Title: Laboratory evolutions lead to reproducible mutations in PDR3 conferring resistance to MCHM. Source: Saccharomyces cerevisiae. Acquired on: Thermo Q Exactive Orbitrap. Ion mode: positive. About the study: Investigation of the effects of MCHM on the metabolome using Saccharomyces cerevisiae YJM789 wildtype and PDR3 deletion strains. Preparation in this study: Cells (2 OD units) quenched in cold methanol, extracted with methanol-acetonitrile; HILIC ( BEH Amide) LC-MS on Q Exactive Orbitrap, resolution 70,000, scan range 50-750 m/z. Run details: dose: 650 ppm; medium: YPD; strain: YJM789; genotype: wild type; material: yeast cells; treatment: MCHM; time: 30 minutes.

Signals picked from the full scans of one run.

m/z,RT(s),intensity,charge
141.051,189,1.3e6,-
74.033,189,9.6e5,-
415.854,189,9.4e5,-
169.046,189,9.2e5,-
122.521,189,6.9e5,-
104.547,189,6.4e5,-
147.072,189,6.3e5,-
53.019,189,6.3e5,-
83.038,189,6.1e5,-
92.041,189,6.0e5,-
83.537,189,6.0e5,-
203.007,189,5.9e5,-
74.034,189,5.7e5,-
265.016,189,5.2e5,-
168.484,189,5.2e5,-
175.492,189,3.7e5,-
110.004,189,3.4e5,-
211.068,189,3.3e5,-
91.543,189,3.3e5,-
83.035,189,3.3e5,-
244.024,189,3.2e5,-
272.942,189,2.8e5,-
276.897,189,2.6e5,-
137.526,189,2.6e5,-
159.024,189,2.5e5,-
174.954,189,2.3e5,-
210.933,189,2.2e5,-
244.947,189,2.0e5,-
98.509,189,1.7e5,-
103.956,189,1.6e5,-
181.978,189,1.3e5,-
115.059,190,8.6e5,-
555.595,190,5.8e5,3
104.049,190,5.1e5,-
119.014,190,2.9e5,-
280.993,190,2.9e5,-
186.957,191,9.6e5,-
169.998,191,2.3e5,-
256.176,191,1.9e5,-
549.580,191,1.7e5,-
